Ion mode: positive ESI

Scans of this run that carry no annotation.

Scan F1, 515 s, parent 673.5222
(161.1239, 36)
(172.1078, 31)
(189.9994, 33)
(233.0823, 36)
(310.2871, 56)
(311.2872, 36)
(312.3095, 29)
(318.2926, 31)
(369.1997, 32)
(389.2403, 31)
(409.2455, 35)
(423.3673, 31)
(525.2751, 40)
(634.4388, 36)
(653.4935, 46)
(655.4590, 38)
(669.4958, 41)
(670.4357, 55)
(670.4984, 97)
(671.5079, 262)
(671.9350, 77)
(673.5214, 999)

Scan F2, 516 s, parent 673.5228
(227.1319, 44)
(228.1290, 54)
(251.1404, 49)
(302.2421, 68)
(309.2798, 46)
(311.3000, 85)
(388.7762, 45)
(411.3254, 49)
(411.3604, 110)
(412.3551, 54)
(417.2080, 56)
(423.3529, 56)
(544.3727, 45)
(670.4609, 68)
(670.5062, 73)
(670.5860, 66)
(670.8229, 50)
(670.9377, 62)
(671.4471, 204)
(671.5098, 601)
(671.9240, 70)
(673.5193, 999)

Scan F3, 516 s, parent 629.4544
(81.0317, 261)
(115.1062, 210)
(117.0897, 348)
(167.1491, 195)
(185.1364, 283)
(202.2388, 210)
(214.1530, 717)
(217.1188, 203)
(230.9187, 275)
(331.2184, 217)
(340.2899, 210)
(355.2396, 232)
(429.3755, 232)
(455.3864, 246)
(517.5114, 261)
(548.3568, 246)
(613.4744, 246)
(625.4625, 261)
(626.4250, 246)
(626.4663, 326)
(627.4116, 565)
(627.4728, 999)

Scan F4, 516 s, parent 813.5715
(125.0968, 42)
(133.0880, 54)
(175.1499, 51)
(312.2725, 44)
(323.2017, 46)
(361.2640, 57)
(374.2682, 43)
(411.2340, 64)
(561.3378, 42)
(642.3965, 42)
(778.9778, 43)
(807.7278, 48)
(809.4987, 70)
(809.5398, 131)
(809.6435, 51)
(810.0261, 81)
(810.5260, 77)
(810.6081, 78)
(811.5416, 178)
(811.6044, 80)
(812.0504, 82)
(813.5695, 999)

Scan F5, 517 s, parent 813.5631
(171.1050, 94)
(199.1282, 102)
(236.1486, 70)
(245.2278, 70)
(283.1960, 74)
(309.2792, 100)
(311.2936, 121)
(393.1867, 85)
(619.4314, 72)
(649.4078, 87)
(746.4637, 72)
(760.1475, 72)
(809.5192, 153)
(809.5911, 79)
(810.0276, 153)
(810.5059, 108)
(810.5460, 93)
(810.5748, 89)
(811.5443, 427)
(811.6103, 219)
(812.0319, 160)
(813.5708, 999)

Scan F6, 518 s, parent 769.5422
(101.0596, 68)
(166.1209, 52)
(171.1000, 48)
(261.2429, 54)
(274.1792, 54)
(283.2594, 97)
(309.2737, 101)
(311.2978, 146)
(497.3341, 55)
(689.0060, 60)
(709.4700, 74)
(725.4902, 52)
(764.1823, 48)
(765.5298, 54)
(765.9908, 73)
(766.4922, 156)
(766.8087, 64)
(767.4307, 98)
(767.5211, 198)
(767.5713, 292)
(767.9956, 122)
(769.5418, 999)

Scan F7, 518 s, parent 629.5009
(81.0312, 25)
(85.1022, 25)
(115.1088, 47)
(133.0949, 33)
(151.0880, 26)
(156.1027, 25)
(173.1561, 99)
(179.1146, 24)
(185.1344, 38)
(192.1472, 25)
(214.1552, 57)
(267.7744, 24)
(301.1917, 28)
(345.1965, 27)
(411.3625, 44)
(447.3216, 31)
(487.3417, 26)
(625.9072, 39)
(626.5033, 42)
(627.4694, 174)
(627.9230, 27)
(629.4962, 999)

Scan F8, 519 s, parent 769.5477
(133.0840, 84)
(135.1138, 109)
(209.1228, 99)
(273.2017, 101)
(309.2859, 105)
(312.3149, 82)
(371.1671, 80)
(411.3232, 87)
(533.2565, 84)
(561.6678, 93)
(669.4476, 78)
(737.5241, 87)
(765.5376, 165)
(766.4880, 122)
(766.5305, 148)
(766.6310, 99)
(767.0079, 97)
(767.5272, 307)
(767.5659, 494)
(767.8769, 87)
(767.9976, 262)
(769.5472, 999)

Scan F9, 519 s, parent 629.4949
(137.0937, 23)
(173.1527, 46)
(175.1115, 24)
(175.1341, 24)
(193.0887, 29)
(211.0929, 22)
(292.2216, 24)
(311.2980, 31)
(326.2515, 24)
(335.2379, 22)
(411.3662, 69)
(414.3688, 22)
(427.3598, 22)
(598.9861, 25)
(615.4631, 41)
(626.4200, 24)
(626.4686, 57)
(626.6629, 27)
(626.9255, 23)
(627.4106, 49)
(627.4760, 216)
(629.4961, 999)

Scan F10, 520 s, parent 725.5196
(89.0537, 61)
(125.0587, 45)
(135.0800, 71)
(169.1025, 38)
(311.2948, 60)
(325.3323, 67)
(467.2963, 43)
(511.3222, 40)
(705.5384, 39)
(707.9777, 47)
(720.5957, 40)
(721.4899, 60)
(721.5358, 45)
(722.1262, 39)
(722.4568, 70)
(722.5331, 79)
(722.5980, 80)
(722.9575, 43)
(723.4824, 347)
(723.9376, 60)
(723.9735, 61)
(725.5197, 999)

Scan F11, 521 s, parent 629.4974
(107.0850, 26)
(131.0728, 22)
(147.1115, 16)
(163.1414, 20)
(185.1232, 21)
(190.9028, 18)
(214.1550, 16)
(219.1557, 20)
(255.2010, 23)
(259.1793, 20)
(277.2152, 19)
(311.9556, 18)
(398.3530, 16)
(427.3557, 26)
(525.5360, 18)
(539.2972, 19)
(607.7769, 17)
(608.5555, 18)
(626.4835, 62)
(627.3524, 20)
(627.4856, 337)
(629.4958, 999)

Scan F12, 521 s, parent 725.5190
(116.0931, 65)
(151.1415, 70)
(161.1342, 68)
(171.1004, 92)
(176.1329, 84)
(199.1323, 104)
(224.1680, 72)
(266.1593, 70)
(284.3018, 80)
(331.2320, 72)
(455.2975, 68)
(595.4590, 70)
(663.4675, 70)
(669.4567, 89)
(706.5013, 68)
(721.9706, 116)
(722.4921, 249)
(722.9937, 104)
(723.4775, 519)
(723.5355, 205)
(723.9733, 251)
(725.5090, 999)

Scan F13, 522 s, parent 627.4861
(212.9091, 124)
(237.2355, 94)
(267.9381, 162)
(268.1548, 89)
(268.9371, 81)
(269.9302, 116)
(309.2804, 137)
(330.9688, 83)
(393.9717, 78)
(411.3508, 140)
(423.3526, 81)
(477.9990, 151)
(559.9965, 81)
(623.0186, 86)
(623.9045, 121)
(624.0331, 999)
(624.4592, 118)
(624.5459, 127)
(625.0527, 121)
(625.4604, 374)
(625.9301, 194)
(627.4778, 873)

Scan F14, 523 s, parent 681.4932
(87.0406, 65)
(117.0892, 67)
(135.0857, 72)
(153.1118, 108)
(177.1125, 106)
(181.0881, 67)
(227.1288, 95)
(264.1731, 76)
(309.2814, 90)
(339.3503, 85)
(397.3509, 118)
(483.3719, 88)
(572.8584, 74)
(649.5082, 74)
(678.4505, 194)
(678.4938, 111)
(678.9373, 134)
(679.4592, 247)
(679.5068, 115)
(679.5726, 74)
(679.9481, 228)
(681.4920, 999)

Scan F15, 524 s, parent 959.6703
(125.0842, 114)
(157.1325, 111)
(175.1332, 108)
(273.1987, 117)
(295.9703, 102)
(387.3508, 133)
(621.4279, 114)
(760.4628, 102)
(874.1196, 133)
(878.5582, 126)
(955.5911, 133)
(955.6348, 120)
(955.6896, 130)
(956.5098, 108)
(956.6562, 339)
(956.7369, 170)
(957.0919, 154)
(957.5540, 139)
(957.6578, 318)
(957.7740, 194)
(958.1232, 123)
(959.6622, 999)

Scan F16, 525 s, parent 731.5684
(97.0643, 39)
(171.0617, 30)
(205.1562, 31)
(309.2803, 45)
(316.0915, 32)
(399.2328, 31)
(429.3182, 28)
(445.2358, 30)
(495.3391, 31)
(525.3714, 31)
(527.3599, 33)
(575.5077, 28)
(655.5024, 29)
(715.5175, 43)
(720.1038, 28)
(727.5287, 78)
(727.8676, 41)
(728.5475, 53)
(729.4775, 57)
(729.5395, 199)
(729.9413, 39)
(731.5633, 999)

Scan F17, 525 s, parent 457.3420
(95.0845, 53)
(119.0819, 55)
(120.9661, 156)
(121.0629, 80)
(123.1182, 55)
(206.1886, 50)
(233.0942, 151)
(238.1773, 71)
(284.1042, 48)
(307.2669, 46)
(317.1469, 48)
(325.1645, 57)
(345.2133, 151)
(346.2083, 48)
(363.2134, 50)
(403.2427, 64)
(412.3155, 62)
(419.2604, 53)
(439.4099, 55)
(455.2235, 103)
(455.3309, 76)
(457.3444, 999)

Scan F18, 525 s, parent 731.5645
(215.1246, 35)
(223.1171, 21)
(233.1758, 21)
(282.2002, 24)
(283.2641, 26)
(305.1561, 26)
(309.2717, 23)
(315.2267, 22)
(317.1770, 30)
(428.2765, 34)
(443.2760, 29)
(462.2484, 21)
(571.4072, 24)
(637.8992, 22)
(648.9600, 31)
(715.3568, 22)
(727.5099, 27)
(728.4622, 34)
(728.5063, 59)
(728.5659, 37)
(729.5458, 154)
(731.5646, 999)

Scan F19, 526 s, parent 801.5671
(113.0770, 63)
(177.1219, 55)
(215.1276, 49)
(228.2107, 52)
(244.1697, 51)
(309.2842, 87)
(310.2794, 49)
(487.3501, 52)
(635.4824, 50)
(797.5573, 91)
(797.6204, 84)
(798.4758, 49)
(798.5250, 62)
(798.6124, 98)
(799.0223, 53)
(799.0846, 66)
(799.5234, 138)
(799.5803, 131)
(799.6636, 55)
(799.8351, 49)
(800.0222, 51)
(801.5669, 999)

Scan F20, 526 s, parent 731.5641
(81.0323, 29)
(89.0617, 32)
(113.1328, 32)
(129.0893, 38)
(175.1416, 32)
(198.1387, 33)
(277.2169, 32)
(303.1903, 29)
(309.2744, 38)
(326.3001, 36)
(407.3606, 29)
(445.2322, 34)
(662.5102, 32)
(672.1038, 34)
(677.4461, 30)
(693.8367, 34)
(728.4646, 37)
(728.5223, 44)
(728.9610, 38)
(729.1165, 29)
(729.5388, 245)
(731.5645, 999)

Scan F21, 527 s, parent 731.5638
(160.0961, 42)
(221.1247, 55)
(227.1332, 58)
(277.2264, 45)
(283.2637, 55)
(289.1712, 43)
(300.1956, 45)
(309.2769, 90)
(311.2888, 59)
(383.2058, 46)
(430.2668, 45)
(439.9082, 47)
(603.0440, 42)
(671.1789, 38)
(671.4818, 52)
(728.4467, 56)
(728.5222, 109)
(728.5691, 55)
(729.0353, 42)
(729.4565, 63)
(729.5480, 401)
(731.5643, 999)

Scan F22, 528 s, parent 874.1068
(168.1189, 69)
(283.2615, 61)
(302.2083, 56)
(307.2299, 61)
(307.2608, 93)
(309.2799, 140)
(323.2616, 102)
(790.0172, 61)
(795.1332, 64)
(814.5320, 56)
(869.5496, 95)
(870.0620, 153)
(870.1085, 79)
(870.5756, 242)
(870.9977, 127)
(871.0662, 134)
(871.1098, 71)
(871.6089, 823)
(872.1211, 77)
(872.5390, 116)
(872.6022, 530)
(874.1046, 999)

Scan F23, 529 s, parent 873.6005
(258.1618, 45)
(302.6790, 47)
(309.1946, 44)
(309.2715, 83)
(365.2356, 47)
(701.4932, 50)
(729.4037, 40)
(771.5341, 41)
(772.5703, 43)
(787.5401, 44)
(788.5231, 62)
(869.5010, 50)
(869.5696, 173)
(869.6604, 40)
(870.0722, 222)
(870.4374, 41)
(870.5679, 116)
(871.0778, 67)
(871.5272, 71)
(871.6190, 426)
(872.0288, 87)
(873.5952, 999)

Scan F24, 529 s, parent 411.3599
(87.0452, 60)
(95.0520, 80)
(95.0849, 75)
(107.0472, 83)
(123.0791, 69)
(125.1350, 144)
(128.1200, 66)
(142.0786, 66)
(161.1216, 80)
(173.0812, 77)
(185.1384, 72)
(193.1952, 75)
(236.0741, 69)
(248.2518, 80)
(257.0319, 63)
(319.2211, 57)
(353.2044, 60)
(373.2148, 66)
(388.1043, 72)
(396.4227, 126)
(409.3568, 158)
(411.3575, 999)

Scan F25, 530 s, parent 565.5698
(142.1255, 40)
(175.1383, 72)
(204.1612, 40)
(209.1117, 38)
(233.1706, 40)
(281.2958, 220)
(282.2782, 881)
(283.2820, 268)
(299.3033, 213)
(309.3222, 89)
(310.3102, 853)
(311.3173, 306)
(312.3207, 97)
(327.3386, 250)
(328.3466, 67)
(343.2451, 43)
(562.4194, 71)
(562.5717, 43)
(563.3712, 121)
(563.4507, 61)
(563.5201, 54)
(565.5682, 999)

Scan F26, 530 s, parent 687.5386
(117.0896, 31)
(186.1220, 39)
(227.1965, 66)
(227.2381, 27)
(255.2242, 27)
(270.2127, 32)
(282.8017, 31)
(288.2086, 31)
(297.2568, 27)
(311.3095, 49)
(345.2173, 31)
(365.1991, 33)
(380.3348, 37)
(429.2508, 33)
(431.2780, 32)
(627.4789, 39)
(684.4485, 74)
(684.5061, 83)
(684.7913, 30)
(684.9581, 62)
(685.5228, 271)
(687.5358, 999)

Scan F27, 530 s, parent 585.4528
(149.1306, 61)
(165.0901, 40)
(186.1200, 56)
(197.1621, 36)
(211.1689, 40)
(213.1694, 39)
(247.8318, 38)
(253.2020, 45)
(296.1947, 38)
(397.3484, 74)
(411.3609, 999)
(411.4801, 40)
(412.3744, 299)
(413.3728, 85)
(443.3415, 41)
(475.9964, 38)
(553.4324, 41)
(558.0137, 153)
(563.3323, 39)
(567.5461, 44)
(583.2720, 61)
(583.4518, 173)

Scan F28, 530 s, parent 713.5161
(97.1014, 31)
(117.0914, 38)
(133.0848, 45)
(145.1208, 32)
(277.2178, 42)
(283.2709, 67)
(307.2597, 65)
(309.2759, 31)
(311.2921, 45)
(361.2307, 45)
(368.3155, 31)
(411.3546, 31)
(429.2528, 42)
(481.2583, 44)
(710.5087, 53)
(710.5653, 52)
(711.0092, 39)
(711.4799, 76)
(711.5321, 69)
(711.6351, 31)
(712.0117, 44)
(713.5207, 999)

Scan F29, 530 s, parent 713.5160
(97.1010, 28)
(111.0785, 41)
(139.0558, 25)
(175.1329, 40)
(227.2356, 25)
(266.1439, 25)
(307.2597, 51)
(309.2740, 32)
(310.2904, 35)
(401.3398, 28)
(485.3230, 26)
(660.3563, 29)
(709.5978, 29)
(710.3419, 28)
(710.4861, 64)
(710.5907, 28)
(710.6528, 26)
(710.9999, 60)
(711.5087, 93)
(711.9218, 38)
(711.9938, 33)
(713.5158, 999)

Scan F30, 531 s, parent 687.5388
(79.0689, 22)
(117.0936, 27)
(125.0965, 22)
(135.0792, 25)
(195.0700, 23)
(213.1022, 35)
(263.1982, 24)
(270.2216, 22)
(283.2669, 39)
(285.2729, 21)
(301.2283, 26)
(309.2904, 39)
(401.2097, 37)
(403.2335, 26)
(433.2549, 21)
(487.3336, 26)
(662.4496, 26)
(683.0841, 27)
(684.4655, 52)
(684.9635, 27)
(685.5193, 296)
(687.5362, 999)

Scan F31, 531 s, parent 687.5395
(101.0727, 26)
(175.1297, 24)
(186.1257, 20)
(299.2404, 27)
(307.2632, 28)
(309.2883, 22)
(321.2554, 20)
(323.2664, 27)
(393.2328, 22)
(403.2412, 41)
(454.9796, 20)
(496.3242, 20)
(503.3638, 20)
(548.3563, 21)
(675.9449, 20)
(679.4821, 24)
(684.3425, 20)
(684.4506, 28)
(684.9632, 53)
(685.3492, 20)
(685.5192, 486)
(687.5340, 999)

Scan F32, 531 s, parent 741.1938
(149.0468, 147)
(225.0424, 312)
(239.0932, 195)
(262.2524, 999)
(285.0098, 145)
(299.0617, 503)
(300.0613, 145)
(307.2633, 202)
(344.9753, 136)
(359.0240, 229)
(429.0885, 324)
(430.0925, 152)
(503.1096, 439)
(504.1146, 198)
(544.5184, 158)
(562.5317, 347)
(563.5318, 179)
(724.5745, 638)
(725.5796, 211)
(737.4937, 498)
(737.9939, 516)
(738.4836, 246)

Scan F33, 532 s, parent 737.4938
(82.0817, 120)
(97.1070, 85)
(149.1306, 110)
(169.0848, 112)
(262.2503, 477)
(280.2548, 162)
(283.2647, 90)
(286.9552, 105)
(307.2598, 122)
(355.0743, 135)
(365.2145, 85)
(429.1215, 90)
(485.2872, 105)
(503.1124, 87)
(549.7419, 85)
(562.5194, 225)
(635.8442, 100)
(724.5790, 230)
(735.0038, 132)
(735.4977, 327)
(735.9747, 200)
(737.4929, 999)

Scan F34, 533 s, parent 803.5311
(117.0935, 271)
(175.1320, 134)
(215.1486, 146)
(277.2221, 181)
(283.2548, 118)
(293.2118, 121)
(307.2624, 252)
(308.2660, 118)
(309.2780, 429)
(310.2820, 153)
(387.1992, 128)
(573.4114, 131)
(639.4615, 156)
(724.4749, 184)
(746.1851, 140)
(758.4445, 118)
(799.5417, 187)
(799.6011, 168)
(800.5299, 420)
(801.5539, 657)
(801.6205, 128)
(803.5386, 999)

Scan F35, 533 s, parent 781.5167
(121.0986, 166)
(145.0868, 117)
(166.1333, 131)
(221.1779, 124)
(239.1170, 124)
(280.2529, 124)
(283.2643, 184)
(299.0598, 145)
(307.2628, 607)
(309.2805, 452)
(359.0432, 113)
(697.0165, 148)
(734.5633, 124)
(777.2986, 134)
(777.5530, 251)
(778.4872, 265)
(778.5322, 236)
(779.0389, 138)
(779.4315, 127)
(779.5195, 371)
(779.6363, 176)
(781.5135, 999)

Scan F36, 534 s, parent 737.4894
(133.0859, 137)
(137.1052, 85)
(189.1085, 105)
(262.2580, 135)
(263.2410, 95)
(264.2466, 87)
(306.2350, 112)
(307.2673, 254)
(309.1846, 87)
(309.2826, 110)
(415.0502, 97)
(417.2907, 87)
(651.2285, 90)
(657.4673, 100)
(697.4735, 107)
(733.5316, 152)
(734.5129, 125)
(735.0093, 157)
(735.4893, 222)
(735.5383, 274)
(735.9768, 184)
(737.4951, 999)

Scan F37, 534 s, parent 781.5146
(109.1083, 63)
(147.1185, 60)
(177.1124, 75)
(217.1976, 116)
(263.2389, 73)
(309.2825, 186)
(315.3073, 61)
(323.2538, 76)
(588.3813, 63)
(608.4344, 71)
(609.4492, 60)
(693.9722, 117)
(730.4722, 63)
(764.4290, 65)
(774.8566, 65)
(777.5692, 227)
(778.5235, 149)
(778.6961, 71)
(779.0278, 99)
(779.5366, 227)
(779.5968, 108)
(781.5141, 999)

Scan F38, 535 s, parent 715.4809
(97.1005, 106)
(133.0935, 98)
(147.1147, 101)
(153.1292, 98)
(199.1300, 87)
(247.8230, 104)
(307.2614, 202)
(308.2629, 104)
(309.2745, 434)
(310.2841, 104)
(401.2488, 101)
(429.2638, 134)
(431.3014, 106)
(611.7687, 109)
(711.5457, 104)
(712.4493, 117)
(712.5352, 232)
(712.8060, 96)
(712.9988, 112)
(713.5130, 330)
(713.9656, 115)
(715.4786, 999)

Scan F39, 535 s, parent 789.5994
(135.1171, 109)
(137.1059, 57)
(175.1323, 96)
(213.1096, 62)
(264.1781, 60)
(309.2772, 83)
(358.8103, 55)
(503.2902, 97)
(606.5721, 54)
(708.9787, 58)
(728.4691, 78)
(728.9860, 84)
(759.4907, 57)
(785.5270, 63)
(785.6324, 94)
(785.9866, 60)
(786.4357, 60)
(786.5022, 156)
(786.5604, 76)
(787.4980, 133)
(787.5827, 351)
(789.6083, 999)

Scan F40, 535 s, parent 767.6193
(99.0829, 175)
(204.1138, 186)
(244.1626, 191)
(261.2275, 196)
(273.1871, 165)
(285.2813, 483)
(305.2173, 191)
(309.2830, 281)
(400.3134, 228)
(411.3610, 234)
(625.3166, 186)
(680.9567, 196)
(705.4850, 165)
(763.6005, 175)
(764.0115, 207)
(764.4861, 202)
(764.5454, 356)
(764.5787, 361)
(765.0380, 202)
(765.5063, 351)
(765.5656, 999)
(766.0125, 292)

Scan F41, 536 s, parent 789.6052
(115.0729, 63)
(189.1302, 49)
(211.0963, 63)
(279.1845, 53)
(309.2833, 90)
(323.2604, 89)
(365.1889, 53)
(503.2969, 49)
(623.4597, 49)
(624.4713, 72)
(702.4612, 52)
(728.1867, 61)
(785.5552, 95)
(786.0141, 177)
(786.5378, 80)
(786.5817, 53)
(787.4369, 67)
(787.5450, 213)
(787.5886, 337)
(787.9758, 75)
(788.0315, 53)
(789.6017, 999)

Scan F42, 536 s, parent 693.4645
(103.0750, 91)
(123.1181, 97)
(131.0711, 94)
(157.0867, 94)
(267.1401, 136)
(309.2817, 127)
(310.2782, 109)
(311.2903, 121)
(324.0927, 97)
(367.3550, 157)
(407.2181, 145)
(466.9243, 103)
(474.3291, 103)
(499.4406, 100)
(573.4992, 94)
(608.4006, 118)
(654.1334, 115)
(659.4561, 115)
(690.4675, 121)
(691.4457, 410)
(691.9502, 181)
(693.4616, 999)

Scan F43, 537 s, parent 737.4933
(87.0426, 49)
(173.1391, 62)
(189.1114, 60)
(208.1059, 60)
(244.1578, 68)
(262.2522, 88)
(266.1529, 54)
(307.2560, 133)
(309.2807, 114)
(323.2640, 102)
(324.2582, 67)
(359.1206, 54)
(367.3509, 78)
(394.1984, 60)
(422.7857, 50)
(441.3345, 65)
(733.3801, 52)
(734.5460, 57)
(735.0231, 55)
(735.4791, 117)
(735.5317, 59)
(737.4919, 999)

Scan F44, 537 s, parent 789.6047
(117.1026, 41)
(135.0829, 50)
(175.1343, 63)
(203.1517, 40)
(290.8283, 49)
(309.2787, 171)
(427.2819, 42)
(491.2921, 41)
(623.4738, 45)
(624.4504, 63)
(643.0065, 47)
(701.9800, 62)
(748.0382, 45)
(768.4965, 45)
(785.5440, 52)
(785.6053, 64)
(786.5378, 66)
(787.5032, 68)
(787.5457, 95)
(787.5934, 237)
(788.0477, 57)
(789.6068, 999)

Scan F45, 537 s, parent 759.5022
(152.1196, 64)
(204.1232, 81)
(273.1864, 70)
(283.2625, 155)
(307.2652, 164)
(309.2783, 247)
(310.2875, 81)
(323.2642, 111)
(367.2549, 77)
(373.2581, 72)
(411.3575, 81)
(412.3639, 89)
(503.2920, 170)
(708.4579, 87)
(755.4395, 79)
(755.5493, 85)
(755.9740, 83)
(756.0298, 85)
(756.4481, 79)
(756.5220, 128)
(757.5463, 232)
(759.5134, 999)

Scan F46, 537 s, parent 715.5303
(96.0903, 51)
(215.1337, 46)
(279.2375, 65)
(307.2597, 80)
(308.2608, 100)
(309.2758, 203)
(310.2829, 52)
(311.2873, 57)
(387.7919, 46)
(403.1999, 41)
(477.2675, 45)
(711.5392, 70)
(711.9844, 42)
(712.4327, 58)
(712.4756, 65)
(712.5504, 97)
(712.9692, 52)
(713.3041, 47)
(713.5056, 233)
(713.6051, 55)
(713.9639, 67)
(715.5312, 999)

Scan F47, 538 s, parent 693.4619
(89.0642, 149)
(99.0792, 121)
(157.1026, 121)
(177.0920, 117)
(209.1587, 129)
(212.0715, 181)
(245.2306, 133)
(269.1358, 185)
(281.1905, 121)
(307.2599, 129)
(309.2795, 536)
(351.2305, 153)
(433.1570, 125)
(613.4210, 214)
(684.9411, 129)
(689.4940, 165)
(689.9557, 165)
(691.4621, 173)
(691.5241, 326)
(691.7950, 149)
(691.9384, 193)
(693.4713, 999)

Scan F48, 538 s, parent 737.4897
(83.0830, 97)
(96.0889, 70)
(223.1563, 84)
(245.2275, 115)
(258.9836, 68)
(262.2499, 123)
(283.2634, 123)
(301.2973, 66)
(309.2844, 314)
(317.2820, 70)
(323.2464, 80)
(338.3451, 84)
(369.3006, 64)
(569.3692, 68)
(654.3314, 66)
(698.2313, 66)
(733.5226, 113)
(734.5093, 148)
(735.0211, 82)
(735.5274, 286)
(735.9747, 74)
(737.4871, 999)

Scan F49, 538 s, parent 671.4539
(79.0644, 138)
(87.0439, 157)
(95.0858, 165)
(113.1301, 105)
(125.0769, 109)
(145.0825, 90)
(154.0452, 131)
(237.0634, 116)
(307.2626, 213)
(309.2787, 247)
(361.2048, 127)
(412.3610, 202)
(626.4481, 97)
(633.9465, 109)
(668.0937, 112)
(668.4726, 97)
(669.3790, 116)
(669.4359, 299)
(669.4891, 303)
(669.6408, 94)
(669.9481, 206)
(671.4556, 999)

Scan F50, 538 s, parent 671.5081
(117.0900, 55)
(121.1021, 37)
(169.1006, 45)
(171.1386, 66)
(173.1188, 69)
(213.0284, 37)
(246.2450, 46)
(263.2332, 52)
(307.2642, 44)
(309.3056, 41)
(319.2556, 39)
(323.2604, 82)
(361.3573, 47)
(385.2947, 45)
(423.7755, 39)
(542.3546, 42)
(632.9343, 46)
(667.9680, 62)
(668.8981, 44)
(669.4296, 71)
(669.4962, 143)
(671.5063, 999)

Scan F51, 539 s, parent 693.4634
(89.0601, 72)
(175.1477, 74)
(197.1177, 69)
(227.1213, 157)
(245.2284, 81)
(283.2701, 206)
(307.2688, 123)
(309.2844, 199)
(310.2811, 83)
(323.2702, 92)
(358.8092, 72)
(359.2561, 79)
(431.2347, 76)
(644.3892, 76)
(689.9549, 74)
(690.4901, 160)
(691.4411, 139)
(691.5033, 185)
(691.5518, 79)
(691.7932, 72)
(691.9451, 146)
(693.4636, 999)

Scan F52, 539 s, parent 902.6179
(199.1346, 56)
(233.1742, 65)
(283.2616, 106)
(307.2755, 66)
(311.2963, 54)
(345.2989, 66)
(417.2468, 57)
(600.3175, 65)
(600.4186, 59)
(711.9172, 61)
(818.0249, 68)
(847.5306, 70)
(856.5531, 61)
(858.2904, 59)
(898.5901, 59)
(899.6411, 117)
(900.0536, 75)
(900.1482, 106)
(900.5891, 113)
(900.6436, 187)
(901.1165, 144)
(902.6201, 999)

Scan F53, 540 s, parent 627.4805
(149.1356, 39)
(190.9079, 35)
(227.9207, 40)
(245.9191, 31)
(249.9373, 34)
(283.2612, 44)
(289.9381, 38)
(291.9345, 41)
(330.9567, 48)
(332.9557, 34)
(477.9897, 48)
(542.0247, 35)
(586.4615, 31)
(622.0387, 38)
(624.0286, 586)
(624.3804, 34)
(624.4125, 52)
(624.4662, 62)
(625.0402, 195)
(625.3035, 34)
(625.4424, 136)
(627.4807, 999)

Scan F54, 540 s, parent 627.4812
(185.9415, 40)
(191.9006, 46)
(201.1163, 56)
(205.1330, 49)
(247.9287, 59)
(283.2621, 73)
(412.3662, 45)
(421.3895, 46)
(479.9890, 54)
(540.0048, 45)
(560.0386, 53)
(589.5606, 41)
(597.3311, 41)
(623.0400, 41)
(624.0320, 645)
(624.4364, 73)
(624.4850, 80)
(625.0375, 204)
(625.1073, 44)
(625.3423, 44)
(625.4550, 147)
(627.4889, 999)

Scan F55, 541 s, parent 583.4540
(123.0429, 48)
(190.8979, 99)
(208.9127, 48)
(211.1282, 46)
(237.1146, 48)
(245.9400, 44)
(269.8837, 83)
(283.2865, 55)
(307.2610, 57)
(327.3117, 44)
(328.3312, 46)
(341.2642, 48)
(475.9861, 62)
(543.3080, 60)
(558.0139, 136)
(562.8754, 50)
(580.5444, 50)
(581.2858, 55)
(581.3578, 65)
(581.4417, 214)
(581.5253, 62)
(583.4562, 999)

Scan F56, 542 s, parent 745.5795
(117.0903, 23)
(162.1036, 20)
(175.1331, 32)
(221.1381, 26)
(265.2377, 20)
(307.2728, 25)
(309.2784, 44)
(311.2880, 25)
(488.3041, 23)
(684.4766, 34)
(738.4959, 29)
(742.4903, 28)
(742.5386, 25)
(742.6073, 25)
(743.3360, 33)
(743.4468, 42)
(743.4940, 50)
(743.5665, 190)
(743.6635, 32)
(743.9515, 26)
(744.0032, 37)
(745.5790, 999)

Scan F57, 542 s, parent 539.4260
(85.0664, 61)
(107.0704, 65)
(133.1006, 54)
(173.0804, 48)
(177.0863, 46)
(187.0322, 137)
(203.0531, 87)
(283.2950, 89)
(295.2523, 72)
(300.9742, 59)
(351.1564, 46)
(355.2328, 48)
(369.2322, 54)
(399.2007, 52)
(435.0988, 56)
(505.3230, 46)
(525.2818, 52)
(536.5916, 63)
(537.3569, 67)
(537.4173, 46)
(537.5040, 63)
(539.4287, 999)

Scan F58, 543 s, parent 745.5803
(117.0926, 85)
(127.1473, 21)
(215.1357, 23)
(233.1761, 33)
(291.2159, 25)
(310.2808, 44)
(325.0739, 29)
(582.5460, 23)
(598.3790, 25)
(660.4679, 22)
(741.5221, 33)
(742.4528, 40)
(742.5201, 40)
(742.5753, 38)
(742.9880, 43)
(743.4848, 69)
(743.5309, 113)
(743.5709, 203)
(743.9563, 38)
(744.0004, 32)
(744.0636, 37)
(745.5795, 999)

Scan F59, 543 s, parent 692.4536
(81.0728, 161)
(99.0824, 135)
(109.1023, 146)
(117.0927, 146)
(122.0238, 166)
(145.1234, 681)
(161.1298, 140)
(227.0885, 140)
(283.2712, 166)
(299.2479, 166)
(309.2788, 448)
(310.2849, 151)
(311.2951, 146)
(360.2221, 146)
(445.3045, 151)
(456.3076, 172)
(628.4412, 146)
(683.2055, 166)
(688.5034, 140)
(689.4316, 281)
(689.5026, 541)
(692.4628, 999)

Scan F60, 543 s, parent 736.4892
(89.0517, 67)
(95.0709, 71)
(156.0092, 67)
(189.1481, 69)
(209.1191, 91)
(245.0816, 74)
(283.2611, 125)
(309.2792, 134)
(323.2592, 87)
(324.2561, 69)
(345.2396, 80)
(346.1195, 82)
(411.3505, 69)
(481.3546, 82)
(623.3998, 74)
(730.0119, 67)
(733.4385, 80)
(733.5049, 91)
(733.5662, 85)
(734.0093, 107)
(734.4894, 190)
(736.4811, 999)

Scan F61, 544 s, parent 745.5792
(89.0611, 37)
(115.0744, 36)
(283.2618, 23)
(309.2760, 22)
(319.2199, 24)
(325.0610, 21)
(383.1424, 20)
(607.3878, 33)
(629.0908, 21)
(715.7888, 27)
(729.4857, 21)
(741.5011, 37)
(741.5692, 22)
(742.2007, 20)
(742.5020, 32)
(742.9088, 21)
(743.1346, 31)
(743.4960, 76)
(743.5621, 185)
(743.6219, 29)
(743.9896, 34)
(745.5798, 999)

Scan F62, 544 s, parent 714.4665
(108.0874, 195)
(117.0902, 307)
(165.0590, 183)
(175.1364, 189)
(233.1773, 260)
(309.2793, 573)
(313.1913, 183)
(371.2350, 195)
(385.3298, 213)
(424.7622, 213)
(427.2618, 195)
(560.4586, 213)
(630.1412, 201)
(687.0706, 225)
(694.0330, 236)
(711.4666, 384)
(711.5377, 384)
(711.9825, 207)
(712.4779, 609)
(712.5624, 219)
(712.8236, 207)
(714.4767, 999)

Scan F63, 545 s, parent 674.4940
(108.0858, 86)
(126.0519, 91)
(169.1905, 83)
(175.1339, 102)
(244.1645, 91)
(285.1822, 102)
(309.2804, 83)
(363.0618, 83)
(425.3206, 86)
(596.4908, 89)
(670.9457, 287)
(671.4540, 584)
(671.5703, 99)
(671.9455, 274)
(672.1315, 125)
(672.2090, 86)
(672.4504, 514)
(672.5074, 209)
(672.6282, 97)
(672.7962, 120)
(672.9514, 123)
(674.4946, 999)
